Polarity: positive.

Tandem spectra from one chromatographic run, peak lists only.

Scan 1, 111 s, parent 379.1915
```
• 97.0312 [4]
• 123.0745 [4]
• 137.0561 [4]
• 151.0819 [4]
• 169.0817 [5]
• 170.0560 [4]
• 172.0478 [4]
• 178.0192 [4]
• 178.0458 [4]
• 181.0870 [6]
• 183.1015 [11]
• 184.0716 [6]
• 185.0827 [9]
• 189.0884 [4]
• 204.0859 [6]
• 209.0791 [8]
• 215.1261 [4]
• 216.0876 [9]
• 217.0609 [4]
• 219.0641 [5]
• 230.1038 [5]
• 240.0624 [4]
• 240.0908 [7]
• 248.1056 [4]
• 263.1287 [4]
• 264.1373 [4]
• 272.1025 [5]
• 283.0893 [5]
• 286.0955 [9]
• 301.1618 [5]
• 345.1429 [5]
• 346.1227 [5]
• 349.0982 [4]
• 361.1395 [10]
• 375.1129 [4]
• 379.1903 [100]
```

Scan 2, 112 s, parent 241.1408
```
• 77.0379 [3]
• 84.0792 [3]
• 85.0638 [4]
• 101.0574 [3]
• 106.0304 [3]
• 109.0635 [5]
• 133.0667 [2]
• 134.0824 [4]
• 137.0569 [3]
• 139.0720 [3]
• 141.0060 [3]
• 143.0017 [3]
• 149.0633 [4]
• 151.0376 [3]
• 153.0462 [3]
• 153.0908 [4]
• 163.0002 [3]
• 169.1000 [3]
• 174.0621 [3]
• 177.9958 [4]
• 178.0296 [3]
• 185.0660 [4]
• 185.1227 [3]
• 195.1378 [3]
• 197.0605 [4]
• 205.1185 [3]
• 207.1353 [3]
• 211.1027 [4]
• 218.0208 [3]
• 221.1113 [4]
• 221.7464 [4]
• 223.0994 [3]
• 223.1160 [3]
• 223.1382 [3]
• 225.1479 [5]
• 241.1404 [100]
```

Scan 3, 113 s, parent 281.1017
```
• 79.0610 [24]
• 87.0336 [22]
• 98.9738 [45]
• 99.0192 [26]
• 99.0419 [21]
• 125.0582 [40]
• 136.0260 [18]
• 151.0723 [28]
• 167.0253 [21]
• 168.0407 [19]
• 169.0496 [26]
• 177.1373 [23]
• 178.0168 [26]
• 184.0720 [21]
• 185.0793 [55]
• 189.0093 [23]
• 191.0319 [18]
• 199.0509 [21]
• 207.0590 [19]
• 211.0479 [30]
• 219.0162 [29]
• 220.0651 [40]
• 223.0537 [24]
• 229.0048 [23]
• 235.0870 [35]
• 247.1287 [25]
• 250.0828 [21]
• 253.0002 [21]
• 259.0663 [60]
• 263.0979 [25]
• 265.1196 [21]
• 265.1424 [18]
• 268.0240 [40]
• 268.0734 [40]
• 279.1190 [27]
• 281.1015 [100]
```

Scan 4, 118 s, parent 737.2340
```
• 143.0303 [5]
• 159.1192 [4]
• 184.0980 [4]
• 185.0807 [12]
• 197.0761 [5]
• 203.0312 [5]
• 209.0834 [10]
• 219.0272 [5]
• 219.1075 [5]
• 223.0548 [5]
• 227.0857 [6]
• 251.0924 [5]
• 259.1561 [8]
• 263.1599 [5]
• 273.1632 [4]
• 274.0683 [4]
• 281.1021 [5]
• 317.1250 [8]
• 351.0770 [7]
• 351.1123 [9]
• 363.1282 [4]
• 385.1048 [5]
• 432.1237 [5]
• 453.1298 [8]
• 487.6753 [4]
• 494.6629 [4]
• 498.1481 [100]
• 498.2066 [8]
• 498.4701 [5]
• 498.6512 [70]
• 499.1269 [5]
• 499.1614 [19]
• 501.1508 [17]
• 502.1504 [5]
• 517.1144 [10]
• 564.1718 [5]
```

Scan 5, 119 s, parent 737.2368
```
• 153.0511 [7]
• 159.0041 [4]
• 170.0579 [9]
• 182.9985 [4]
• 185.0820 [15]
• 193.0527 [3]
• 205.0919 [3]
• 219.0209 [4]
• 221.0883 [3]
• 223.0668 [3]
• 228.0620 [5]
• 259.0620 [9]
• 259.2834 [3]
• 261.1797 [6]
• 268.0737 [8]
• 274.0672 [4]
• 280.0721 [3]
• 329.1279 [3]
• 333.0486 [5]
• 334.0498 [4]
• 351.0983 [5]
• 389.1465 [8]
• 406.1111 [6]
• 427.0776 [4]
• 438.1600 [3]
• 445.1007 [5]
• 498.1489 [100]
• 499.0737 [4]
• 499.1529 [12]
• 501.1588 [8]
• 502.1631 [5]
• 517.1226 [8]
• 518.1152 [5]
• 521.1178 [3]
• 536.0822 [3]
• 547.1447 [3]
```

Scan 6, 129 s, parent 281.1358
```
• 87.0446 [2]
• 97.0377 [2]
• 97.0580 [2]
• 107.0841 [2]
• 110.0295 [2]
• 116.0743 [2]
• 119.0875 [2]
• 123.0796 [3]
• 129.0618 [2]
• 133.1058 [2]
• 140.9889 [2]
• 143.1143 [2]
• 148.9756 [2]
• 149.0948 [2]
• 161.0698 [2]
• 163.0300 [2]
• 165.0884 [3]
• 167.1049 [2]
• 170.1125 [2]
• 176.1384 [2]
• 177.1247 [2]
• 193.1199 [2]
• 199.1197 [2]
• 203.0704 [2]
• 222.1035 [2]
• 223.1330 [4]
• 227.1356 [2]
• 235.0285 [2]
• 235.1407 [2]
• 236.1635 [3]
• 247.1392 [5]
• 259.0243 [2]
• 262.1011 [2]
• 265.1409 [14]
• 269.0907 [2]
• 281.1351 [100]
```

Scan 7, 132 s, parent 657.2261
```
• 93.0715 [2]
• 116.0267 [5]
• 123.0829 [2]
• 129.0691 [2]
• 131.0691 [2]
• 153.0917 [2]
• 156.0120 [33]
• 157.0221 [3]
• 207.0927 [2]
• 207.1383 [5]
• 258.0173 [2]
• 269.1389 [5]
• 271.0313 [100]
• 272.0378 [4]
• 273.0273 [10]
• 274.0363 [2]
• 314.1891 [2]
• 327.0910 [2]
• 341.1476 [3]
• 397.1792 [2]
```

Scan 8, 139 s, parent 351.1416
```
• 107.0536 [5]
• 107.0840 [2]
• 110.1045 [3]
• 127.0726 [3]
• 129.0116 [3]
• 143.0691 [2]
• 155.0531 [3]
• 158.0710 [2]
• 167.0479 [3]
• 175.0711 [3]
• 181.0841 [2]
• 192.0810 [3]
• 204.0220 [4]
• 209.1162 [2]
• 217.0831 [2]
• 219.0186 [3]
• 219.0454 [2]
• 219.0912 [2]
• 221.0415 [3]
• 223.0627 [2]
• 232.0723 [3]
• 233.1226 [2]
• 248.0686 [3]
• 265.0743 [3]
• 278.1324 [3]
• 295.1074 [2]
• 297.1375 [4]
• 303.1281 [3]
• 308.0579 [2]
• 312.1320 [3]
• 315.1208 [3]
• 320.1527 [3]
• 321.1110 [2]
• 331.1793 [4]
• 349.1732 [3]
• 351.1421 [100]
```

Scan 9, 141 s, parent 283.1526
```
• 113.0588 [2]
• 113.0936 [2]
• 119.0171 [2]
• 127.0724 [2]
• 133.1116 [2]
• 135.0684 [2]
• 135.0853 [2]
• 139.0404 [2]
• 143.0671 [2]
• 148.0747 [2]
• 154.0879 [2]
• 159.0778 [4]
• 164.1108 [2]
• 167.1131 [2]
• 172.0614 [2]
• 189.0879 [2]
• 192.1153 [2]
• 195.0964 [2]
• 199.1083 [2]
• 204.1095 [2]
• 205.1572 [2]
• 217.1198 [4]
• 224.1309 [2]
• 227.0732 [3]
• 231.1089 [2]
• 242.0855 [2]
• 247.1315 [6]
• 250.1015 [2]
• 251.0860 [2]
• 259.0592 [2]
• 263.1325 [2]
• 265.1433 [18]
• 267.1713 [2]
• 281.1401 [11]
• 281.1812 [2]
• 283.1508 [100]
```

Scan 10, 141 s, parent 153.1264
```
• 93.0709 [11]
• 94.0615 [5]
• 95.0505 [17]
• 97.0617 [8]
• 107.0846 [5]
• 108.0595 [6]
• 109.1031 [5]
• 111.0440 [12]
• 121.0422 [5]
• 123.0449 [11]
• 124.0423 [8]
• 127.1087 [6]
• 129.0234 [9]
• 135.1167 [16]
• 142.0213 [7]
• 151.0553 [5]
• 153.1274 [100]
```

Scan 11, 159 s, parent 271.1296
```
• 96.0920 [5]
• 99.0445 [6]
• 99.0636 [4]
• 108.9908 [5]
• 137.0576 [4]
• 139.0466 [4]
• 149.0993 [5]
• 161.0617 [5]
• 163.0364 [5]
• 163.0788 [4]
• 167.0704 [4]
• 168.0466 [4]
• 183.0771 [4]
• 184.0735 [4]
• 185.0497 [4]
• 189.0443 [9]
• 193.0653 [4]
• 197.0514 [4]
• 204.0188 [4]
• 204.0771 [5]
• 206.9990 [5]
• 208.0571 [6]
• 212.1103 [5]
• 230.1710 [6]
• 235.0942 [9]
• 235.1266 [5]
• 235.1628 [6]
• 240.0887 [5]
• 249.1165 [8]
• 251.0810 [7]
• 251.1655 [4]
• 252.1555 [5]
• 254.1378 [6]
• 269.1357 [7]
• 269.1670 [6]
• 271.1297 [100]
```

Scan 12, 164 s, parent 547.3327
```
• 87.0448 [10]
• 89.0599 [71]
• 90.0621 [11]
• 97.0273 [3]
• 109.0279 [3]
• 131.0690 [7]
• 133.0844 [100]
• 134.0882 [12]
• 135.1017 [6]
• 151.0391 [6]
• 153.0558 [4]
• 177.1121 [68]
• 178.1192 [7]
• 181.0471 [7]
• 199.1111 [4]
• 211.0583 [4]
• 221.1389 [36]
• 249.1129 [4]
• 265.1635 [12]
• 267.1541 [44]
• 303.1258 [7]
• 305.1290 [6]
• 307.1493 [25]
• 309.1908 [6]
• 325.1305 [4]
• 353.2132 [7]
• 397.2433 [5]
• 415.2574 [4]
• 441.2677 [4]
• 450.1194 [4]
• 459.2844 [7]
• 503.3105 [10]
• 504.3067 [3]
• 529.3237 [4]
• 545.2706 [7]
• 547.3336 [100]
```

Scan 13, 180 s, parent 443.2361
```
• 89.0601 [5]
• 133.0850 [6]
• 145.0913 [1]
• 167.0716 [1]
• 172.0852 [1]
• 173.0989 [1]
• 175.0935 [1]
• 177.1105 [1]
• 189.0411 [1]
• 194.1033 [1]
• 201.0383 [1]
• 217.1149 [2]
• 225.1195 [1]
• 247.1338 [2]
• 261.1274 [1]
• 269.1431 [1]
• 291.1645 [1]
• 305.1515 [1]
• 313.1718 [1]
• 349.1814 [2]
• 361.1712 [1]
• 393.2053 [2]
• 405.2031 [2]
• 410.2544 [1]
• 418.2159 [1]
• 418.7167 [2]
• 419.2246 [1]
• 432.2430 [4]
• 432.7470 [3]
• 433.2604 [1]
• 437.2390 [1]
• 440.2267 [9]
• 440.7303 [27]
• 441.2297 [9]
• 441.7314 [2]
• 443.2360 [100]
```

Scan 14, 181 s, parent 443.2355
```
• 89.0575 [6]
• 101.0615 [2]
• 133.0867 [6]
• 145.0856 [2]
• 149.0949 [1]
• 155.1048 [1]
• 166.0911 [1]
• 167.1102 [1]
• 172.0868 [1]
• 177.1132 [2]
• 187.0935 [2]
• 229.0764 [1]
• 233.0665 [1]
• 233.1114 [1]
• 275.1465 [2]
• 293.1328 [1]
• 305.1430 [1]
• 317.1915 [1]
• 349.1837 [3]
• 351.1368 [1]
• 361.1849 [1]
• 387.2351 [1]
• 393.2053 [1]
• 405.2089 [2]
• 407.2270 [1]
• 418.2150 [1]
• 418.7115 [2]
• 419.2217 [2]
• 424.2059 [1]
• 432.2472 [3]
• 432.7470 [2]
• 437.2346 [2]
• 440.2229 [10]
• 440.7288 [22]
• 441.2339 [8]
• 443.2347 [100]
```

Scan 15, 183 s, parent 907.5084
```
• 89.0607 [1]
• 133.0844 [1]
• 177.1120 [1]
• 903.5504 [2]
• 904.5607 [1]
• 907.5084 [100]
```

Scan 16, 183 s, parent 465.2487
```
• 89.0593 [6]
• 90.0635 [1]
• 133.0848 [5]
• 145.0172 [1]
• 163.0273 [1]
• 172.0898 [1]
• 177.1107 [1]
• 189.0453 [1]
• 217.1019 [1]
• 225.1209 [1]
• 233.0673 [1]
• 251.0814 [1]
• 263.0790 [1]
• 269.1482 [1]
• 277.0983 [1]
• 305.1573 [1]
• 313.1796 [1]
• 349.1836 [1]
• 361.1787 [1]
• 393.2062 [2]
• 405.2109 [1]
• 437.2365 [2]
• 440.2279 [2]
• 440.7272 [1]
• 449.2335 [1]
• 454.2577 [8]
• 454.7579 [3]
• 455.2557 [1]
• 462.2404 [25]
• 462.7410 [24]
• 463.2444 [7]
• 463.7419 [2]
• 465.2486 [100]
```

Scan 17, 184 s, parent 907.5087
```
• 89.0611 [1]
• 133.0860 [1]
• 134.0868 [1]
• 903.5523 [2]
• 904.5510 [1]
• 907.5088 [100]
```

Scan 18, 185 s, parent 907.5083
```
• 133.0846 [1]
• 181.0421 [1]
• 431.1723 [1]
• 433.1934 [1]
• 903.5526 [2]
• 904.5516 [2]
• 907.5075 [100]
```

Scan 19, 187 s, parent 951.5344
```
• 89.0601 [1]
• 133.0862 [1]
• 177.1124 [1]
• 549.1569 [1]
• 947.5764 [3]
• 948.5854 [2]
• 951.5339 [100]
```

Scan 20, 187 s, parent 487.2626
```
• 89.0598 [8]
• 101.0588 [2]
• 133.0848 [6]
• 144.0738 [2]
• 145.0186 [1]
• 145.0872 [2]
• 177.1100 [2]
• 189.0401 [2]
• 233.0683 [2]
• 247.1340 [2]
• 261.1309 [1]
• 291.1589 [1]
• 305.1508 [1]
• 313.1694 [3]
• 349.1848 [1]
• 393.2079 [3]
• 437.2371 [2]
• 463.2468 [1]
• 476.2068 [1]
• 476.2686 [8]
• 476.7719 [4]
• 477.2774 [2]
• 481.2591 [2]
• 482.2653 [1]
• 484.2537 [29]
• 484.3058 [1]
• 484.7541 [17]
• 485.2542 [10]
• 485.7511 [2]
• 487.2624 [100]
```

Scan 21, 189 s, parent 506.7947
```
• 89.0596 [19]
• 133.0848 [17]
• 155.0707 [3]
• 166.0888 [4]
• 177.1110 [8]
• 181.0490 [100]
• 182.0525 [6]
• 189.0412 [3]
• 199.0594 [8]
• 217.1031 [2]
• 225.1220 [2]
• 233.0675 [6]
• 277.1711 [2]
• 313.1770 [4]
• 325.0916 [7]
• 335.6933 [2]
• 343.1013 [17]
• 344.1090 [2]
• 349.1826 [3]
• 393.2118 [2]
• 405.2159 [2]
• 437.2385 [4]
• 449.2350 [6]
• 476.7652 [2]
• 481.2596 [4]
• 484.2537 [4]
• 487.2971 [4]
• 487.7972 [3]
• 493.2717 [4]
• 494.2759 [2]
• 498.2857 [21]
• 498.7851 [12]
• 499.2816 [3]
• 504.3181 [2]
• 505.2254 [4]
```

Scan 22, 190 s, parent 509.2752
```
• 87.0432 [1]
• 89.0594 [5]
• 133.0872 [6]
• 145.0871 [1]
• 155.0694 [1]
• 163.0288 [1]
• 177.1123 [2]
• 181.0481 [32]
• 182.0521 [4]
• 188.1019 [1]
• 199.0585 [2]
• 233.0673 [4]
• 247.1385 [2]
• 261.1293 [1]
• 267.1245 [1]
• 267.1523 [1]
• 277.0932 [1]
• 291.1621 [1]
• 313.1756 [2]
• 325.0922 [3]
• 335.1749 [1]
• 343.1028 [8]
• 349.1848 [1]
• 393.2085 [2]
• 437.2409 [2]
• 449.2355 [1]
• 454.2474 [2]
• 481.2616 [3]
• 484.2587 [3]
• 498.2856 [9]
• 498.7868 [5]
• 506.2666 [31]
• 506.7682 [24]
• 507.2683 [7]
• 507.7664 [2]
• 509.2745 [100]
```

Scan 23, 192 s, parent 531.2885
```
• 87.0447 [1]
• 89.0594 [6]
• 101.0606 [1]
• 133.0845 [6]
• 144.0771 [1]
• 166.0904 [1]
• 172.0925 [1]
• 177.1119 [2]
• 189.0427 [2]
• 233.0687 [1]
• 247.1387 [1]
• 269.1461 [1]
• 277.0931 [1]
• 291.1635 [1]
• 305.1358 [2]
• 306.1413 [1]
• 313.1720 [1]
• 335.1828 [1]
• 349.1845 [2]
• 361.1803 [1]
• 393.2078 [1]
• 394.2094 [1]
• 405.2086 [1]
• 437.2348 [2]
• 449.2372 [1]
• 481.2601 [2]
• 493.2628 [2]
• 498.2776 [1]
• 520.2988 [8]
• 520.7957 [5]
• 521.3032 [1]
• 525.2784 [1]
• 528.2792 [24]
• 528.7822 [17]
• 529.2812 [7]
• 531.2880 [100]
```

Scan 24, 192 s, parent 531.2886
```
• 89.0591 [11]
• 101.0588 [1]
• 133.0849 [6]
• 177.1101 [2]
• 178.1163 [1]
• 181.0469 [2]
• 188.1000 [1]
• 189.0430 [3]
• 210.1155 [1]
• 233.0687 [1]
• 238.1296 [1]
• 269.1518 [1]
• 305.1352 [2]
• 305.1633 [1]
• 335.1878 [1]
• 349.1752 [1]
• 379.2186 [1]
• 437.2329 [2]
• 438.2384 [1]
• 449.2339 [2]
• 481.2573 [3]
• 493.2501 [1]
• 495.2793 [1]
• 498.2826 [2]
• 498.7945 [1]
• 506.2650 [1]
• 506.7654 [1]
• 520.2979 [8]
• 520.7988 [7]
• 525.2861 [3]
• 528.2819 [33]
• 528.7798 [16]
• 529.2841 [10]
• 529.7864 [1]
• 531.2884 [100]
```

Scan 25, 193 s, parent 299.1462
```
• 79.0511 [2]
• 95.0465 [2]
• 113.0919 [1]
• 135.0392 [2]
• 141.0573 [1]
• 141.0912 [1]
• 142.1241 [2]
• 143.0648 [2]
• 147.1205 [1]
• 155.1080 [3]
• 157.0951 [2]
• 158.0916 [1]
• 159.1181 [1]
• 161.1288 [1]
• 165.0885 [2]
• 185.0940 [2]
• 186.0867 [2]
• 197.1155 [1]
• 223.1300 [2]
• 239.1441 [2]
• 241.1433 [2]
• 259.1288 [2]
• 261.1488 [1]
• 261.1851 [3]
• 262.1463 [2]
• 263.1657 [2]
• 265.1768 [2]
• 279.1312 [3]
• 280.1586 [2]
• 281.1721 [3]
• 282.1802 [5]
• 283.1564 [3]
• 283.1848 [2]
• 297.1339 [2]
• 297.1786 [2]
• 299.1467 [100]
```

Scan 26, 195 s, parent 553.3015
```
• 89.0596 [8]
• 133.0865 [6]
• 134.0871 [1]
• 151.0376 [1]
• 177.1090 [3]
• 181.0487 [1]
• 184.0755 [2]
• 189.0377 [1]
• 207.0999 [1]
• 210.1147 [2]
• 233.0691 [2]
• 247.1337 [1]
• 251.0834 [1]
• 289.0901 [1]
• 305.1609 [1]
• 313.1713 [1]
• 349.1759 [1]
• 393.2201 [1]
• 437.2320 [1]
• 481.2578 [2]
• 493.2695 [1]
• 525.2896 [2]
• 526.2968 [1]
• 528.2785 [1]
• 537.2897 [1]
• 539.3115 [1]
• 542.3132 [7]
• 542.8150 [3]
• 543.3060 [1]
• 550.2940 [20]
• 550.7943 [17]
• 550.8549 [1]
• 551.2059 [1]
• 551.2960 [11]
• 551.7947 [1]
• 553.3020 [100]
```

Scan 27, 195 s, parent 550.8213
```
• 80.0518 [10]
• 87.0382 [15]
• 89.0603 [100]
• 133.0856 [82]
• 134.0881 [15]
• 145.0828 [11]
• 161.0970 [12]
• 165.0883 [11]
• 177.1119 [43]
• 189.0403 [13]
• 189.1142 [11]
• 194.1013 [9]
• 207.1021 [12]
• 225.1221 [10]
• 258.1566 [9]
• 260.1363 [10]
• 261.1335 [11]
• 277.0896 [17]
• 278.0943 [9]
• 289.1218 [9]
• 349.1830 [10]
• 357.2061 [9]
• 365.1990 [9]
• 393.2055 [20]
• 415.2491 [14]
• 437.2386 [10]
• 481.2529 [18]
• 493.2645 [21]
• 525.3012 [10]
• 531.3228 [11]
• 537.2828 [17]
• 542.3101 [90]
• 542.8120 [52]
• 543.3086 [26]
• 548.2552 [12]
• 549.2967 [25]
```

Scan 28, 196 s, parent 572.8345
```
• 89.0593 [36]
• 133.0862 [59]
• 143.1051 [7]
• 177.1114 [17]
• 189.0461 [10]
• 221.1376 [6]
• 225.1200 [8]
• 233.0679 [7]
• 247.1390 [8]
• 269.1414 [8]
• 277.0961 [9]
• 291.1608 [6]
• 349.1359 [7]
• 349.1836 [10]
• 351.2247 [6]
• 393.2054 [9]
• 437.2321 [11]
• 449.2363 [9]
• 481.2641 [13]
• 493.2592 [8]
• 525.2892 [17]
• 537.2952 [7]
• 542.3127 [11]
• 553.3348 [7]
• 561.8413 [10]
• 562.3428 [17]
• 564.3242 [100]
• 564.8251 [46]
• 565.3201 [14]
• 569.3289 [12]
• 571.2659 [8]
```

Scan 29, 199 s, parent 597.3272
```
• 89.0591 [4]
• 125.0582 [1]
• 133.0864 [5]
• 161.0561 [1]
• 165.0888 [1]
• 177.1096 [3]
• 181.0470 [1]
• 184.0747 [2]
• 189.0456 [1]
• 269.1420 [1]
• 295.1467 [1]
• 305.1573 [1]
• 349.1899 [1]
• 351.2188 [2]
• 361.1862 [1]
• 393.2108 [1]
• 409.2366 [1]
• 426.2054 [1]
• 463.2469 [1]
• 481.2561 [2]
• 482.2639 [1]
• 525.2833 [3]
• 537.2877 [1]
• 539.3079 [1]
• 564.8322 [1]
• 569.2890 [1]
• 569.3249 [1]
• 581.2830 [1]
• 586.3367 [7]
• 586.8382 [8]
• 587.3463 [1]
• 594.3193 [25]
• 594.8226 [9]
• 595.1392 [1]
• 595.3414 [7]
• 597.3283 [100]
```

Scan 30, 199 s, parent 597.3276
```
• 89.0590 [11]
• 133.0844 [7]
• 145.0931 [1]
• 177.1116 [4]
• 179.1069 [1]
• 181.0501 [2]
• 184.0703 [4]
• 189.1233 [2]
• 203.1050 [2]
• 217.1138 [1]
• 265.1689 [2]
• 267.1597 [1]
• 283.1691 [2]
• 325.1752 [2]
• 343.1687 [1]
• 353.1606 [1]
• 357.1967 [1]
• 359.1479 [2]
• 417.1547 [2]
• 437.2388 [2]
• 481.2624 [2]
• 482.2674 [1]
• 493.2731 [1]
• 525.2956 [2]
• 564.8270 [1]
• 581.3091 [3]
• 586.3375 [9]
• 586.8386 [5]
• 587.3326 [2]
• 594.3177 [25]
• 594.8217 [13]
• 595.1743 [1]
• 595.2159 [1]
• 595.3243 [8]
• 595.8157 [1]
• 597.3275 [100]
```

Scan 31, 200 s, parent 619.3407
```
• 89.0604 [3]
• 133.0864 [4]
• 177.1128 [2]
• 225.9290 [3]
• 227.9284 [5]
• 229.9184 [2]
• 243.9388 [2]
• 245.9342 [6]
• 246.9199 [3]
• 265.9485 [3]
• 267.9379 [4]
• 269.9359 [6]
• 274.9331 [6]
• 287.9479 [4]
• 289.9424 [4]
• 290.9248 [4]
• 309.9530 [3]
• 311.9461 [2]
• 329.9544 [3]
• 331.9521 [6]
• 351.9569 [3]
• 393.9692 [8]
• 413.9714 [5]
• 415.9709 [5]
• 455.9890 [6]
• 475.9908 [5]
• 477.9905 [10]
• 540.0056 [22]
• 558.0147 [7]
• 608.3482 [8]
• 608.8525 [7]
• 616.3323 [18]
• 616.8348 [13]
• 617.3472 [7]
• 617.8276 [3]
• 619.3413 [100]
```

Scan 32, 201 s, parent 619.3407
```
• 133.0855 [4]
• 212.9134 [6]
• 225.9307 [4]
• 227.9261 [8]
• 228.9090 [6]
• 229.9217 [8]
• 243.9410 [4]
• 245.9366 [7]
• 246.9195 [6]
• 248.9139 [6]
• 269.9363 [11]
• 274.9315 [8]
• 285.9526 [5]
• 287.9482 [8]
• 289.9407 [6]
• 290.9257 [9]
• 309.9502 [5]
• 331.9521 [10]
• 332.9389 [4]
• 349.9646 [5]
• 351.9571 [9]
• 393.9713 [10]
• 413.9792 [7]
• 415.9692 [5]
• 455.9821 [7]
• 457.9797 [4]
• 475.9916 [14]
• 477.9865 [14]
• 540.0046 [39]
• 558.0128 [18]
• 608.3525 [9]
• 608.8561 [7]
• 616.3316 [15]
• 616.8412 [11]
• 617.3671 [8]
• 619.3416 [100]
```

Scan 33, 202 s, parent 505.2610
```
• 89.0573 [1]
• 97.0644 [1]
• 131.0674 [1]
• 133.0895 [1]
• 136.0491 [1]
• 137.0611 [1]
• 137.0939 [1]
• 143.1227 [1]
• 155.1071 [1]
• 161.0624 [1]
• 163.0391 [1]
• 165.0890 [1]
• 181.0482 [1]
• 183.1065 [1]
• 247.1144 [1]
• 249.1482 [3]
• 267.1543 [1]
• 271.0929 [1]
• 273.1233 [1]
• 279.0868 [1]
• 279.1564 [3]
• 289.1195 [1]
• 325.1547 [1]
• 331.1556 [1]
• 333.1847 [1]
• 343.1573 [2]
• 349.1889 [1]
• 373.1340 [1]
• 433.2956 [1]
• 443.2609 [2]
• 459.2504 [2]
• 460.2725 [1]
• 487.3113 [1]
• 502.2859 [2]
• 503.2409 [3]
• 505.2620 [100]
```

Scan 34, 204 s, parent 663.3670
```
• 89.0611 [3]
• 93.0686 [3]
• 121.0641 [7]
• 123.0400 [2]
• 133.0865 [4]
• 137.0602 [3]
• 139.0758 [30]
• 140.0780 [4]
• 157.0821 [4]
• 173.0343 [2]
• 181.0461 [6]
• 187.0732 [2]
• 201.1056 [2]
• 203.1076 [2]
• 233.0743 [2]
• 301.1275 [15]
• 333.1600 [2]
• 335.1875 [2]
• 337.2059 [5]
• 349.1975 [5]
• 351.1701 [2]
• 365.1886 [2]
• 415.1304 [3]
• 415.1598 [2]
• 416.1481 [3]
• 433.1460 [3]
• 435.2062 [3]
• 481.2548 [2]
• 652.3690 [6]
• 652.8723 [6]
• 653.3761 [3]
• 653.8809 [3]
• 660.3602 [18]
• 660.8826 [22]
• 661.3849 [7]
• 663.3663 [100]
```

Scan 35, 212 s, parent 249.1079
```
• 76.0391 [35]
• 81.0326 [44]
• 85.0278 [32]
• 119.0858 [49]
• 121.1019 [53]
• 122.0573 [33]
• 127.0753 [33]
• 135.0840 [84]
• 143.0019 [46]
• 147.0794 [58]
• 147.1152 [44]
• 155.1084 [33]
• 156.0876 [42]
• 169.1015 [61]
• 171.1195 [40]
• 173.1084 [51]
• 174.0694 [44]
• 174.0967 [40]
• 177.1590 [33]
• 187.0797 [67]
• 187.1044 [40]
• 189.1630 [53]
• 190.0409 [44]
• 191.1092 [60]
• 191.1405 [44]
• 192.1257 [35]
• 193.0797 [53]
• 211.0577 [46]
• 212.0859 [42]
• 213.1230 [65]
• 225.0849 [68]
• 227.0885 [37]
• 233.1165 [58]
• 239.0300 [35]
• 240.1042 [42]
• 247.0853 [100]
```

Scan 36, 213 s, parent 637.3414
```
• 121.0625 [2]
• 123.0400 [2]
• 160.0501 [2]
• 191.0642 [2]
• 209.1163 [2]
• 211.0685 [2]
• 215.1390 [2]
• 221.1322 [2]
• 228.1328 [2]
• 229.0929 [2]
• 249.1465 [2]
• 263.1291 [2]
• 266.0636 [2]
• 276.1276 [2]
• 297.1107 [2]
• 309.2093 [2]
• 323.1178 [2]
• 337.2025 [5]
• 410.2267 [2]
• 414.2408 [2]
• 418.2049 [2]
• 454.7109 [2]
• 463.1718 [2]
• 466.1725 [2]
• 467.2303 [2]
• 468.2202 [2]
• 469.2432 [3]
• 480.2436 [2]
• 491.2596 [2]
• 551.7349 [2]
• 575.3132 [3]
• 591.3316 [2]
• 621.3464 [2]
• 635.3274 [8]
• 635.3803 [6]
• 637.3396 [100]
```

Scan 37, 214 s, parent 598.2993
```
• 86.0959 [2]
• 125.0005 [4]
• 184.0726 [100]
• 185.0744 [5]
• 186.0754 [3]
• 595.3389 [6]
• 596.3325 [3]
• 598.2977 [56]
```

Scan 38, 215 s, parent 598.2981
```
• 89.0587 [2]
• 124.9991 [7]
• 133.0860 [2]
• 184.0724 [100]
• 185.0760 [6]
• 186.0773 [3]
• 595.3398 [7]
• 596.3182 [3]
• 596.3520 [3]
• 598.2985 [49]
```

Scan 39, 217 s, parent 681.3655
```
• 125.0949 [1]
• 143.1047 [1]
• 163.0733 [1]
• 181.0497 [1]
• 185.0642 [1]
• 266.1902 [1]
• 281.1906 [1]
• 296.1671 [1]
• 297.1585 [1]
• 307.1507 [2]
• 311.1519 [2]
• 333.1777 [1]
• 333.2025 [1]
• 335.0988 [1]
• 335.1830 [3]
• 336.1824 [1]
• 337.1888 [1]
• 351.2128 [11]
• 352.2177 [2]
• 353.1957 [1]
• 367.2075 [2]
• 369.2280 [1]
• 391.2080 [1]
• 405.2007 [1]
• 493.2627 [3]
• 494.2597 [1]
• 504.2464 [1]
• 563.1997 [1]
• 659.3139 [1]
• 665.3354 [1]
• 677.3997 [1]
• 678.3730 [3]
• 679.2266 [2]
• 679.2658 [1]
• 679.3412 [3]
• 681.3678 [100]
```

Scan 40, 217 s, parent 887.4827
```
• 163.0974 [3]
• 165.0906 [2]
• 183.0858 [2]
• 201.1141 [2]
• 263.0847 [2]
• 281.1563 [2]
• 289.1638 [2]
• 295.1182 [2]
• 304.1745 [2]
• 316.0371 [2]
• 369.1621 [2]
• 373.2030 [2]
• 407.2365 [2]
• 409.2200 [2]
• 413.1593 [2]
• 428.2078 [2]
• 435.2281 [3]
• 449.2480 [2]
• 451.2646 [3]
• 463.2652 [3]
• 469.2038 [2]
• 469.2770 [2]
• 477.2045 [2]
• 479.2177 [2]
• 491.2610 [2]
• 492.2725 [2]
• 495.2621 [2]
• 523.2793 [2]
• 524.7920 [2]
• 535.2443 [2]
• 678.2070 [2]
• 883.4382 [3]
• 883.5377 [3]
• 884.5296 [2]
• 885.4572 [5]
• 887.4831 [100]
```
